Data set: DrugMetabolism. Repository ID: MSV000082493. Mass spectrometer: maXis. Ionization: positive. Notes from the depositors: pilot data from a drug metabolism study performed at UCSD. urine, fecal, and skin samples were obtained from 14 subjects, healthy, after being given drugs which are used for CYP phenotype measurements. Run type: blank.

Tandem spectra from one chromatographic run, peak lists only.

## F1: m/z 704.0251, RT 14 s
446.7756 ... 6%
520.8077 ... 4%
524.8060 ... 3%
540.2351 ... 5%
560.8375 ... 3%
577.7463 ... 3%
596.9937 ... 3%
608.3055 ... 4%
639.8630 ... 4%
643.0207 ... 3%
644.0096 ... 100%
644.9434 ... 4%
645.0186 ... 17%
671.1611 ... 4%

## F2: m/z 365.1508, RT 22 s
80.9439 ... 88%
222.0130 ... 79%
243.0913 ... 65%
270.9333 ... 100%
279.0793 ... 71%
303.1121 ... 65%
320.8944 ... 71%
320.9612 ... 76%
322.9706 ... 56%
333.0164 ... 62%

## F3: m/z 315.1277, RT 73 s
130.9943 ... 6%
149.0593 ... 100%
150.0430 ... 8%
150.0643 ... 17%
159.0599 ... 5%
194.9941 ... 6%
213.0055 ... 23%
214.9191 ... 4%
223.9867 ... 7%
255.0225 ... 5%
268.9120 ... 6%
278.9669 ... 5%
280.2956 ... 4%
292.9315 ... 3%

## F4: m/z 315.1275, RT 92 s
105.0273 ... 7%
149.0275 ... 9%
149.0580 ... 100%
150.0629 ... 11%
194.9170 ... 7%
208.8884 ... 7%
214.9758 ... 6%
248.8971 ... 6%
257.0050 ... 7%
284.9267 ... 7%
291.8952 ... 5%
293.8990 ... 9%
296.8787 ... 6%

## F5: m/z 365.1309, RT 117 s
163.0074 ... 65%
184.8697 ... 81%
280.9383 ... 81%
290.9407 ... 84%
299.0851 ... 87%
300.8882 ... 87%
305.8548 ... 87%
307.1497 ... 71%
309.9127 ... 90%
319.9376 ... 84%
328.3985 ... 74%
339.0182 ... 100%
341.0486 ... 90%
360.8383 ... 71%

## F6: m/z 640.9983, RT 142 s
290.9404 ... 38%
365.1373 ... 31%
390.8295 ... 29%
444.8284 ... 28%
450.8502 ... 34%
490.7698 ... 40%
492.2709 ... 40%
521.2108 ... 37%
533.1028 ... 35%
537.7003 ... 38%
543.1625 ... 29%
568.3834 ... 34%
602.0346 ... 100%
640.9978 ... 52%

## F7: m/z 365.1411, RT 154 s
155.0099 ... 8%
194.9439 ... 6%
194.9905 ... 7%
241.9866 ... 7%
244.9076 ... 8%
257.9306 ... 6%
278.9450 ... 7%
285.0139 ... 8%
322.9027 ... 5%
339.2180 ... 6%
351.0222 ... 10%
365.1408 ... 100%

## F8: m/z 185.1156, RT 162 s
84.9571 ... 7%
101.9694 ... 7%
105.9311 ... 8%
115.9652 ... 6%
144.9916 ... 5%
163.0023 ... 14%
166.1106 ... 10%
170.0315 ... 9%
180.0052 ... 9%
181.0134 ... 7%
181.1216 ... 10%
181.9566 ... 11%
185.1149 ... 100%

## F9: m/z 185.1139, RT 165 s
84.9594 ... 10%
125.0591 ... 7%
127.0983 ... 9%
133.9797 ... 10%
142.9565 ... 6%
144.9954 ... 5%
145.0980 ... 6%
163.0202 ... 10%
163.1145 ... 13%
181.0188 ... 7%
181.1295 ... 14%
181.9359 ... 7%
185.1129 ... 100%

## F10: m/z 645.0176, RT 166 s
365.1352 ... 32%
366.9572 ... 23%
384.8275 ... 19%
392.8671 ... 28%
425.7455 ... 24%
468.7521 ... 19%
500.9185 ... 20%
509.8294 ... 18%
510.8258 ... 18%
541.4229 ... 19%
546.7969 ... 18%
568.9324 ... 18%
592.7089 ... 31%
645.0115 ... 100%

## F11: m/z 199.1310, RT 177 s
91.0497 ... 6%
143.0983 ... 7%
158.0018 ... 9%
158.9612 ... 16%
174.9709 ... 13%
175.0522 ... 8%
176.0128 ... 6%
176.9811 ... 5%
181.7937 ... 10%
199.1291 ... 100%

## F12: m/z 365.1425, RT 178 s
192.1302 ... 7%
195.9813 ... 7%
238.9541 ... 6%
248.9427 ... 6%
267.9246 ... 11%
271.9238 ... 7%
277.8679 ... 5%
280.9579 ... 7%
295.9850 ... 8%
297.1128 ... 6%
300.9640 ... 6%
306.8688 ... 6%
323.2527 ... 9%
365.1396 ... 100%

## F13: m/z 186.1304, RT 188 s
75.0224 ... 12%
76.9968 ... 6%
83.0828 ... 7%
127.0943 ... 10%
145.0525 ... 8%
145.1072 ... 17%
161.0024 ... 6%
163.0020 ... 9%
163.1150 ... 100%
163.9417 ... 10%
177.9692 ... 7%
181.1245 ... 24%
181.9536 ... 26%
186.1273 ... 28%

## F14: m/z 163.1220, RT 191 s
85.0994 ... 80%
95.0065 ... 100%
98.0062 ... 46%
101.0929 ... 63%
128.0466 ... 49%
137.0522 ... 71%
144.9937 ... 66%
150.0001 ... 83%
151.0575 ... 63%
160.0750 ... 86%

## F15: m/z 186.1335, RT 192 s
79.0164 ... 7%
80.0192 ... 5%
86.9681 ... 4%
89.0369 ... 8%
121.0692 ... 14%
127.0927 ... 16%
128.9447 ... 5%
137.0388 ... 9%
145.1023 ... 31%
163.0020 ... 15%
163.1141 ... 100%
164.1187 ... 11%
181.0113 ... 9%
181.1229 ... 24%

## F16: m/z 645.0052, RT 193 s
248.0333 ... 80%
305.1492 ... 70%
340.9560 ... 90%
356.8783 ... 70%
421.2136 ... 90%
428.9997 ... 77%
440.4402 ... 73%
492.7859 ... 90%
502.9412 ... 87%
504.2585 ... 83%
506.8083 ... 77%
523.0776 ... 77%
524.8406 ... 70%
603.0104 ... 100%

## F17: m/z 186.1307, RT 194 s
75.0238 ... 10%
83.0823 ... 16%
94.9882 ... 8%
113.0286 ... 7%
121.0742 ... 7%
127.0917 ... 29%
145.1048 ... 27%
148.9589 ... 8%
163.1149 ... 100%
164.0590 ... 10%
164.1246 ... 7%
176.0294 ... 8%
181.1273 ... 8%
186.1308 ... 10%

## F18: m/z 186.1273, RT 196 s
78.0014 ... 8%
98.9876 ... 8%
127.0933 ... 28%
143.9573 ... 8%
145.1028 ... 22%
151.0409 ... 9%
162.0089 ... 9%
162.9980 ... 7%
163.1152 ... 100%
174.9752 ... 9%
181.0123 ... 9%
181.1270 ... 50%
182.1243 ... 8%
186.1290 ... 7%

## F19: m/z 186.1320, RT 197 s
75.0214 ... 11%
77.0047 ... 8%
79.0176 ... 9%
127.0953 ... 17%
144.9869 ... 11%
145.1016 ... 28%
162.9993 ... 14%
163.1145 ... 100%
164.1210 ... 39%
181.0020 ... 7%
181.0590 ... 7%
181.0868 ... 9%
181.1270 ... 64%
186.1297 ... 35%

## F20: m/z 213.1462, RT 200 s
125.9783 ... 3%
131.9044 ... 4%
134.9609 ... 3%
150.0630 ... 3%
152.9310 ... 4%
153.1908 ... 3%
170.9458 ... 4%
186.1148 ... 3%
195.1385 ... 11%
200.1408 ... 3%
213.1465 ... 100%

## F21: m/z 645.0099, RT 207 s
166.0881 ... 44%
244.9150 ... 29%
339.1464 ... 36%
477.7560 ... 36%
483.7535 ... 44%
511.3272 ... 31%
529.8725 ... 33%
536.8013 ... 31%
552.0524 ... 36%
574.8281 ... 49%
583.0301 ... 37%
599.9398 ... 54%
605.0409 ... 44%
645.0089 ... 100%

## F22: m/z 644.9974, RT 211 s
137.0014 ... 45%
157.9799 ... 38%
177.1135 ... 38%
270.0188 ... 41%
339.0562 ... 64%
345.2147 ... 59%
470.8422 ... 48%
524.9199 ... 46%
526.9343 ... 54%
528.9421 ... 45%
554.2535 ... 41%
583.0117 ... 64%
602.0319 ... 41%
644.9969 ... 100%

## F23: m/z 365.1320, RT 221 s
80.9289 ... 9%
182.9381 ... 7%
254.9918 ... 6%
265.2957 ... 9%
266.9944 ... 16%
269.1004 ... 7%
274.1329 ... 7%
280.9848 ... 7%
292.9908 ... 9%
300.9177 ... 7%
361.8834 ... 8%
365.1346 ... 100%

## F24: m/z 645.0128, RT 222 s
287.0281 ... 51%
298.9354 ... 47%
415.0319 ... 41%
461.0856 ... 83%
470.8172 ... 51%
477.9903 ... 45%
479.9090 ... 59%
480.9989 ... 45%
520.8583 ... 40%
535.6060 ... 55%
565.9536 ... 40%
582.0244 ... 43%
583.0374 ... 100%
589.0418 ... 41%

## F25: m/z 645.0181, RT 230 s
144.9921 ... 61%
244.9031 ... 78%
325.9482 ... 58%
331.0284 ... 58%
333.2065 ... 58%
466.8228 ... 64%
469.0292 ... 100%
474.9781 ... 86%
484.3948 ... 64%
485.0844 ... 81%
499.9547 ... 69%
521.0482 ... 75%
536.8264 ... 86%
540.9800 ... 64%

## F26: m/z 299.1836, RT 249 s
118.9893 ... 7%
127.1122 ... 5%
135.0335 ... 6%
186.0069 ... 7%
187.1478 ... 7%
203.8725 ... 6%
212.9153 ... 6%
221.0354 ... 5%
238.1450 ... 6%
257.1572 ... 5%
289.0642 ... 5%
297.2405 ... 14%
299.1826 ... 100%

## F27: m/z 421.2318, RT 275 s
83.0181 ... 6%
112.9870 ... 5%
145.0121 ... 5%
283.0305 ... 7%
304.9292 ... 6%
321.1493 ... 19%
355.8672 ... 7%
356.9269 ... 8%
361.1647 ... 6%
362.3696 ... 5%
363.2315 ... 9%
365.1251 ... 6%
402.0362 ... 9%
421.2366 ... 100%

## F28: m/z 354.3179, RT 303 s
75.0229 ... 12%
76.9971 ... 13%
117.0743 ... 11%
121.0672 ... 10%
127.0997 ... 9%
240.1403 ... 10%
314.2943 ... 19%
331.3024 ... 100%
331.3448 ... 9%
332.3026 ... 17%
349.3054 ... 8%
351.3193 ... 9%
352.2088 ... 8%
354.3135 ... 27%

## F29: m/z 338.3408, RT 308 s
97.0933 ... 40%
142.1239 ... 37%
190.9827 ... 26%
240.2418 ... 34%
276.8808 ... 28%
295.1338 ... 50%
316.8522 ... 25%
338.3367 ... 100%

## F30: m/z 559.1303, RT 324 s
142.9413 ... 4%
223.0612 ... 6%
224.0662 ... 3%
231.9675 ... 3%
299.0635 ... 3%
301.0580 ... 3%
357.0698 ... 7%
361.2667 ... 3%
374.1057 ... 3%
493.5284 ... 3%
499.7758 ... 4%
519.3447 ... 3%
526.0176 ... 2%
559.1306 ... 100%

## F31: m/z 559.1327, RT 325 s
215.1234 ... 1%
223.0656 ... 2%
225.0638 ... 3%
297.0838 ... 1%
300.0676 ... 1%
301.0561 ... 1%
355.0702 ... 1%
357.0717 ... 3%
371.0993 ... 2%
372.1013 ... 2%
373.1002 ... 6%
374.0980 ... 1%
375.0973 ... 1%
559.1312 ... 100%

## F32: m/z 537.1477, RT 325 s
223.0634 ... 33%
225.0426 ... 25%
283.0319 ... 23%
285.0129 ... 39%
297.0775 ... 23%
299.0693 ... 28%
301.0581 ... 10%
355.0709 ... 76%
356.0732 ... 40%
357.0631 ... 15%
371.1001 ... 100%
372.0564 ... 12%
372.1011 ... 26%
373.0964 ... 19%

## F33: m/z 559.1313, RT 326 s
223.0616 ... 2%
224.0596 ... 2%
225.0478 ... 2%
225.0765 ... 4%
277.1743 ... 3%
298.0797 ... 3%
301.2090 ... 2%
355.0648 ... 3%
358.0588 ... 2%
372.1111 ... 5%
373.1057 ... 9%
374.1064 ... 4%
440.0118 ... 2%
559.1328 ... 100%

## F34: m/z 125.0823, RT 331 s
83.0606 ... 11%
107.0630 ... 29%
116.9646 ... 20%
125.0857 ... 100%

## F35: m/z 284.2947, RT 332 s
148.9658 ... 7%
195.1870 ... 10%
215.8884 ... 8%
219.1332 ... 6%
228.8949 ... 6%
233.8959 ... 6%
238.8863 ... 8%
241.8615 ... 5%
244.9596 ... 8%
246.8835 ... 7%
261.8939 ... 10%
262.8989 ... 7%
279.9034 ... 13%
284.2969 ... 100%

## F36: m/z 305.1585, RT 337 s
121.0968 ... 8%
173.1110 ... 7%
236.8943 ... 8%
237.8937 ... 6%
252.9127 ... 6%
258.0580 ... 7%
262.8860 ... 7%
264.8906 ... 6%
280.9005 ... 12%
282.8947 ... 8%
303.1399 ... 5%
305.1568 ... 100%

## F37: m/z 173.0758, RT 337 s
117.9594 ... 9%
119.0800 ... 11%
131.9473 ... 8%
133.9269 ... 10%
173.0774 ... 100%

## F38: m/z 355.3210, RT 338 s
79.0185 ... 6%
212.0610 ... 6%
245.2266 ... 8%
281.2310 ... 7%
295.2817 ... 11%
313.2365 ... 9%
313.2816 ... 7%
315.2875 ... 10%
316.3823 ... 8%
331.3054 ... 100%
332.3068 ... 9%
333.2903 ... 8%
350.3195 ... 7%
353.2853 ... 7%

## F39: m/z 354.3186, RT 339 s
75.0233 ... 18%
99.0629 ... 6%
101.0401 ... 8%
111.0598 ... 7%
118.0747 ... 6%
131.0855 ... 17%
147.0839 ... 13%
256.8717 ... 6%
295.2882 ... 6%
313.2901 ... 41%
331.3053 ... 100%
332.3089 ... 22%
335.0143 ... 7%
349.3102 ... 13%

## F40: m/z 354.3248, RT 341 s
75.0206 ... 27%
95.0141 ... 11%
117.0670 ... 16%
121.0631 ... 16%
131.0872 ... 14%
135.0820 ... 13%
147.0764 ... 22%
295.2814 ... 19%
313.2992 ... 45%
314.2930 ... 14%
331.3047 ... 100%
332.3070 ... 21%
333.2922 ... 13%
354.3252 ... 44%

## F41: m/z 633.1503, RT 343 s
223.0662 ... 4%
227.0396 ... 3%
300.0645 ... 4%
355.0696 ... 4%
356.0662 ... 4%
357.0711 ... 12%
360.0323 ... 3%
371.1000 ... 3%
372.1063 ... 7%
373.0989 ... 10%
374.1063 ... 5%
431.0981 ... 3%
447.1152 ... 3%
633.1490 ... 100%

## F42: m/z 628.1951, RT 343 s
223.0646 ... 71%
224.0627 ... 12%
225.0429 ... 24%
281.0532 ... 13%
297.0839 ... 33%
299.0618 ... 38%
355.0695 ... 100%
356.0685 ... 62%
359.0316 ... 21%
371.1021 ... 86%
372.1011 ... 48%
373.1038 ... 27%
429.0844 ... 17%
445.1178 ... 23%

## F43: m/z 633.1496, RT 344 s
223.0615 ... 5%
225.0568 ... 4%
299.0708 ... 3%
301.0675 ... 3%
355.0703 ... 5%
356.0753 ... 4%
357.0679 ... 8%
371.1049 ... 9%
372.1009 ... 8%
373.1004 ... 11%
374.0937 ... 4%
375.0996 ... 4%
447.1270 ... 3%
633.1491 ... 100%

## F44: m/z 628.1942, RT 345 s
223.0640 ... 40%
225.0428 ... 22%
281.0543 ... 11%
285.0096 ... 20%
297.0850 ... 21%
299.0601 ... 21%
355.0707 ... 54%
356.0718 ... 17%
371.1013 ... 100%
372.1029 ... 38%
373.1018 ... 22%
429.0884 ... 16%
445.1241 ... 24%
446.1225 ... 17%

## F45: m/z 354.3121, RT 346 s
77.0043 ... 8%
117.0747 ... 8%
131.0887 ... 9%
147.0813 ... 19%
187.0284 ... 7%
215.0403 ... 7%
243.2190 ... 8%
296.2651 ... 11%
309.3218 ... 9%
313.2954 ... 37%
331.3027 ... 100%
332.3065 ... 10%
349.3151 ... 20%
352.1628 ... 8%

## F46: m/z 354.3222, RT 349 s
77.0028 ... 15%
79.0148 ... 6%
121.0659 ... 7%
145.1062 ... 6%
147.0814 ... 15%
189.0039 ... 5%
233.0788 ... 7%
240.1303 ... 8%
297.2845 ... 7%
313.2885 ... 21%
331.3062 ... 100%
332.3052 ... 8%
349.3073 ... 7%
354.3210 ... 27%

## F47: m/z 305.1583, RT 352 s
74.9527 ... 6%
76.9932 ... 6%
234.8938 ... 6%
236.9133 ... 9%
262.8879 ... 7%
264.8852 ... 9%
270.8973 ... 6%
270.9220 ... 4%
280.8991 ... 28%
281.0638 ... 6%
286.9205 ... 7%
297.8875 ... 6%
303.1451 ... 4%
305.1581 ... 100%

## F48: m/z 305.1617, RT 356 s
116.9571 ... 31%
144.9646 ... 41%
163.9048 ... 37%
209.9008 ... 55%
237.8969 ... 31%
244.8925 ... 41%
250.8912 ... 32%
252.9021 ... 32%
253.9038 ... 36%
280.8986 ... 100%
282.8951 ... 95%
298.9142 ... 55%
299.9171 ... 43%
303.1410 ... 87%

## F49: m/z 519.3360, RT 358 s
190.9016 ... 7%
235.0512 ... 10%
239.0902 ... 7%
347.1782 ... 54%
348.1819 ... 10%
403.2380 ... 46%
404.2442 ... 20%
459.3032 ... 100%
460.2031 ... 8%
460.3073 ... 27%
461.3051 ... 6%
481.2819 ... 11%
497.0338 ... 6%
517.3820 ... 8%

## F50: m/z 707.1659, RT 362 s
226.0851 ... 7%
298.0840 ... 7%
301.1001 ... 7%
356.0656 ... 7%
357.0662 ... 17%
357.1172 ... 7%
358.0656 ... 12%
371.1053 ... 10%
372.1058 ... 12%
373.1004 ... 16%
430.0979 ... 11%
433.0882 ... 10%
704.2166 ... 8%
707.1698 ... 100%

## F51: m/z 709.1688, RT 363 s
224.0572 ... 2%
283.0617 ... 2%
301.0525 ... 2%
357.0652 ... 5%
358.0683 ... 3%
361.0313 ... 2%
375.0916 ... 3%
429.0793 ... 2%
447.1138 ... 2%
640.5471 ... 2%
707.1685 ... 100%
707.3826 ... 2%
707.5875 ... 3%
709.1716 ... 53%

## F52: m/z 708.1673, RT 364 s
225.0524 ... 4%
297.0905 ... 3%
299.0748 ... 5%
356.0791 ... 5%
357.0694 ... 5%
358.0714 ... 3%
359.0651 ... 7%
371.1075 ... 4%
373.1030 ... 14%
374.1003 ... 13%
431.0944 ... 7%
446.1323 ... 7%
448.1058 ... 4%
708.1682 ... 100%

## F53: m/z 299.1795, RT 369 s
109.0957 ... 69%
158.0704 ... 57%
200.0595 ... 63%
212.9871 ... 46%
217.9281 ... 60%
249.9088 ... 63%
253.1618 ... 60%
253.1803 ... 66%
253.9082 ... 54%
258.1154 ... 100%
265.2104 ... 60%

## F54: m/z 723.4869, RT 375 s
439.2045 ... 8%
495.2660 ... 24%
496.2675 ... 8%
497.2659 ... 8%
551.3288 ... 21%
552.3483 ... 12%
607.3904 ... 42%
608.4054 ... 18%
609.3806 ... 10%
663.4473 ... 100%
664.4564 ... 35%
665.4532 ... 13%
685.4370 ... 23%
686.4355 ... 15%

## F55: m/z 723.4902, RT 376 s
383.1453 ... 9%
439.2061 ... 12%
495.2634 ... 25%
496.2742 ... 9%
551.3240 ... 15%
552.3337 ... 14%
607.3876 ... 46%
608.3939 ... 19%
663.4545 ... 100%
664.4558 ... 52%
665.4659 ... 11%
666.4686 ... 4%
685.4342 ... 23%
686.4394 ... 7%

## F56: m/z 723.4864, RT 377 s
383.1407 ... 3%
439.2033 ... 6%
495.2679 ... 15%
496.2743 ... 6%
551.3278 ... 30%
552.3293 ... 12%
607.3898 ... 36%
608.3906 ... 20%
663.4530 ... 100%
664.4584 ... 46%
665.4537 ... 10%
666.4612 ... 3%
685.4309 ... 25%
686.4387 ... 11%

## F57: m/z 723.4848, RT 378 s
439.2043 ... 7%
440.2043 ... 3%
495.2653 ... 20%
496.2713 ... 5%
551.3285 ... 22%
552.3328 ... 14%
607.3924 ... 44%
608.3959 ... 18%
663.4532 ... 100%
664.4590 ... 55%
665.4622 ... 14%
666.4511 ... 3%
685.4357 ... 26%
686.4307 ... 7%

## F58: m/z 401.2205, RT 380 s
163.0728 ... 7%
190.9034 ... 10%
352.6786 ... 100%
353.1823 ... 41%
353.6786 ... 14%
354.1850 ... 11%
357.9943 ... 9%
360.1825 ... 7%
376.9986 ... 9%
377.9976 ... 23%
390.2090 ... 7%
390.7124 ... 8%
391.2106 ... 8%
399.3090 ... 12%

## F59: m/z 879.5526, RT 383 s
157.0979 ... 5%
192.0768 ... 5%
215.0911 ... 13%
217.1057 ... 100%
218.1102 ... 11%
219.1105 ... 5%
332.8780 ... 5%
523.0295 ... 6%
619.0931 ... 5%
631.0209 ... 4%
685.3909 ... 5%
725.0911 ... 4%
735.3581 ... 5%
793.8680 ... 5%

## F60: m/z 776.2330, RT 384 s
223.0632 ... 37%
225.0479 ... 17%
297.0856 ... 33%
299.0651 ... 54%
300.0631 ... 24%
355.0717 ... 78%
356.0709 ... 24%
357.0688 ... 22%
359.0316 ... 29%
371.1048 ... 100%
372.1084 ... 39%
373.0757 ... 19%
429.0961 ... 33%
445.1233 ... 64%

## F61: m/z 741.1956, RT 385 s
149.0468 ... 14%
225.0432 ... 13%
239.0944 ... 25%
281.0500 ... 16%
299.0618 ... 100%
300.0626 ... 29%
355.0697 ... 25%
360.0276 ... 13%
415.0399 ... 15%
429.0883 ... 30%
430.0905 ... 14%
503.1085 ... 48%
504.1104 ... 22%
505.1059 ... 19%

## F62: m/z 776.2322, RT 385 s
223.0651 ... 52%
225.0496 ... 18%
285.0111 ... 19%
297.0834 ... 23%
299.0644 ... 58%
355.0704 ... 86%
356.0712 ... 22%
359.0296 ... 19%
371.1020 ... 100%
372.1025 ... 43%
373.0987 ... 21%
429.0877 ... 28%
445.1198 ... 43%
503.1103 ... 19%

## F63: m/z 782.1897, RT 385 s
224.0673 ... 25%
225.0423 ... 21%
299.0617 ... 21%
355.0701 ... 29%
356.0689 ... 21%
357.0677 ... 34%
371.1034 ... 21%
372.1044 ... 28%
373.1017 ... 42%
374.1035 ... 20%
429.0983 ... 18%
431.0861 ... 16%
446.1238 ... 21%
782.1890 ... 100%

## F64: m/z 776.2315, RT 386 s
223.0652 ... 24%
225.0456 ... 16%
285.0070 ... 15%
297.0830 ... 19%
299.0610 ... 33%
355.0691 ... 58%
356.0717 ... 25%
371.1015 ... 100%
372.1012 ... 30%
373.0961 ... 30%
429.0944 ... 21%
445.1194 ... 33%
446.1206 ... 19%
503.1140 ... 19%

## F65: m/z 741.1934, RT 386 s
225.0421 ... 20%
239.0943 ... 30%
281.0522 ... 16%
299.0615 ... 100%
300.0631 ... 26%
301.0607 ... 24%
355.0709 ... 44%
356.0710 ... 16%
359.0306 ... 55%
360.0263 ... 15%
415.0348 ... 27%
429.0908 ... 33%
503.1081 ... 58%
505.1004 ... 21%

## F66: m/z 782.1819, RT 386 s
297.0816 ... 26%
301.0556 ... 29%
304.0338 ... 21%
356.0731 ... 45%
357.0666 ... 27%
360.0350 ... 25%
372.1048 ... 27%
373.1024 ... 27%
374.1023 ... 24%
445.1273 ... 35%
447.1225 ... 33%
448.1161 ... 28%
663.4603 ... 21%
782.1870 ... 100%

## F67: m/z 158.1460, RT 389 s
99.0761 ... 15%
102.0802 ... 33%
115.9615 ... 100%
116.9714 ... 11%
117.9564 ... 37%
133.9724 ... 39%
135.9653 ... 34%
151.9890 ... 12%

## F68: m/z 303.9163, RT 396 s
191.8926 ... 22%
209.9095 ... 32%
215.0017 ... 22%
234.8946 ... 41%
236.9020 ... 22%
251.8897 ... 19%
252.9032 ... 66%
278.9043 ... 20%
280.9029 ... 100%
281.9016 ... 36%
282.8947 ... 43%
296.1044 ... 22%
298.9164 ... 49%
300.9073 ... 23%

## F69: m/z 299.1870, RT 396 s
95.0481 ... 13%
115.9650 ... 5%
144.1025 ... 5%
157.1206 ... 6%
184.0993 ... 7%
197.0743 ... 8%
205.1238 ... 5%
221.1981 ... 9%
235.8855 ... 4%
237.1455 ... 6%
253.1746 ... 6%
283.1790 ... 10%
297.1278 ... 4%
299.1855 ... 100%

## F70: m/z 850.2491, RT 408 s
223.0608 ... 26%
297.0837 ... 11%
299.0613 ... 19%
355.0703 ... 78%
356.0685 ... 23%
359.0298 ... 16%
371.1004 ... 100%
372.0974 ... 32%
373.1041 ... 18%
429.0893 ... 23%
445.1205 ... 50%
446.1250 ... 19%
447.1165 ... 14%
850.2547 ... 16%

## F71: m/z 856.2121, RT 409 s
299.0798 ... 49%
355.0667 ... 79%
356.0702 ... 73%
357.0656 ... 79%
358.0728 ... 36%
359.0284 ... 43%
361.0324 ... 47%
371.1034 ... 100%
372.1057 ... 71%
373.0983 ... 79%
374.1002 ... 64%
446.1228 ... 37%
447.1215 ... 58%
856.2017 ... 76%

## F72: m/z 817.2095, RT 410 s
239.0945 ... 22%
285.0132 ... 22%
286.0121 ... 18%
299.0618 ... 55%
300.0608 ... 20%
341.0191 ... 17%
355.0716 ... 100%
356.0751 ... 55%
373.0745 ... 15%
415.0571 ... 16%
416.0359 ... 15%
430.0931 ... 29%
503.1021 ... 17%
504.1087 ... 26%

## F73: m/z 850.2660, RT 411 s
149.0428 ... 14%
223.0625 ... 32%
285.0128 ... 15%
299.0634 ... 62%
341.0238 ... 24%
355.0695 ... 100%
356.0715 ... 16%
357.0825 ... 15%
359.0403 ... 17%
371.1017 ... 94%
429.0893 ... 39%
445.1197 ... 34%
446.1186 ... 20%
589.0302 ... 17%

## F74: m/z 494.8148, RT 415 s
318.7946 ... 11%
336.8027 ... 27%
351.7921 ... 9%
363.7896 ... 15%
381.7986 ... 24%
382.8015 ... 10%
408.7839 ... 20%
424.7926 ... 11%
426.8097 ... 18%
444.8094 ... 13%
471.7997 ... 13%
487.8104 ... 20%
489.8066 ... 100%
490.8137 ... 13%

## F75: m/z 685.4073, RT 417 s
337.1086 ... 16%
424.1786 ... 10%
441.0395 ... 11%
457.1895 ... 14%
513.2498 ... 15%
569.3175 ... 36%
570.3164 ... 10%
570.3459 ... 10%
594.5307 ... 11%
621.9984 ... 9%
625.3862 ... 100%
626.3878 ... 32%
647.3737 ... 11%
683.5632 ... 10%

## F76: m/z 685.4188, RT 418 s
283.1639 ... 8%
325.0966 ... 9%
457.1995 ... 8%
460.9864 ... 9%
482.7076 ... 8%
513.2655 ... 28%
514.2518 ... 22%
569.3117 ... 17%
570.3240 ... 10%
570.3547 ... 9%
625.3839 ... 100%
626.3996 ... 24%
647.3774 ... 11%
685.4243 ... 12%

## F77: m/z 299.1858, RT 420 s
117.9522 ... 37%
152.0254 ... 39%
170.9450 ... 32%
182.9572 ... 42%
186.0733 ... 40%
214.9664 ... 44%
239.1507 ... 31%
239.9815 ... 39%
241.1056 ... 39%
250.9346 ... 74%
251.1601 ... 39%
283.1706 ... 100%
295.0774 ... 35%
297.2582 ... 47%

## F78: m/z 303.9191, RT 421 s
111.0786 ... 15%
193.8934 ... 21%
209.8766 ... 17%
220.8799 ... 18%
234.8913 ... 37%
237.8907 ... 20%
246.8992 ... 14%
251.9096 ... 15%
262.8892 ... 51%
264.8840 ... 16%
280.9009 ... 100%
281.9093 ... 39%
282.8953 ... 58%
298.9145 ... 21%

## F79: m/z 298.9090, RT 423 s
89.0654 ... 22%
177.1109 ... 21%
182.1496 ... 21%
197.1053 ... 23%
207.1374 ... 27%
212.0099 ... 23%
239.1483 ... 45%
263.1578 ... 21%
263.8843 ... 22%
270.8860 ... 25%
276.9334 ... 22%
282.2859 ... 21%
283.1838 ... 100%
297.2409 ... 32%

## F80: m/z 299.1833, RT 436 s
76.9328 ... 6%
188.9949 ... 5%
194.8730 ... 7%
195.1317 ... 7%
197.0753 ... 7%
199.0910 ... 7%
203.1223 ... 7%
204.0708 ... 5%
218.8705 ... 6%
238.1552 ... 7%
253.1773 ... 13%
254.0923 ... 8%
283.1750 ... 15%
299.1814 ... 100%

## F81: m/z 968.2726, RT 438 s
225.0399 ... 20%
239.0931 ... 19%
299.0613 ... 29%
355.0713 ... 91%
356.0724 ... 28%
357.0681 ... 26%
359.0290 ... 38%
371.1000 ... 100%
372.0995 ... 23%
373.0815 ... 15%
429.0908 ... 58%
430.0887 ... 32%
445.1215 ... 55%
446.1253 ... 17%

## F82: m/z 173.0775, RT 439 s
110.9112 ... 4%
112.0869 ... 5%
133.9272 ... 15%
136.9628 ... 5%
145.0999 ... 5%
149.9363 ... 7%
150.9574 ... 3%
151.9410 ... 18%
169.9557 ... 5%
173.0786 ... 100%

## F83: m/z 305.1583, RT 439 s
195.8976 ... 5%
209.0912 ... 5%
218.8849 ... 6%
234.8949 ... 12%
237.0901 ... 5%
252.9062 ... 10%
254.9087 ... 7%
262.8897 ... 5%
263.8937 ... 7%
280.8996 ... 24%
281.9065 ... 5%
282.8947 ... 14%
298.9119 ... 8%
305.1588 ... 100%

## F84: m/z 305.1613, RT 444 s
121.9495 ... 3%
160.9896 ... 3%
209.8994 ... 3%
225.8926 ... 3%
235.8953 ... 3%
237.1340 ... 3%
238.8848 ... 3%
246.8832 ... 5%
252.9073 ... 3%
280.9016 ... 13%
298.9115 ... 4%
302.8072 ... 3%
303.1363 ... 4%
305.1568 ... 100%

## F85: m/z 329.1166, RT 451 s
190.8714 ... 7%
199.8872 ... 4%
226.8933 ... 6%
266.8730 ... 6%
271.0719 ... 16%
284.8814 ... 6%
288.0876 ... 19%
299.0674 ... 40%
300.0706 ... 8%
313.0918 ... 5%
314.0924 ... 60%
315.0969 ... 7%
316.0890 ... 5%
329.1149 ... 100%
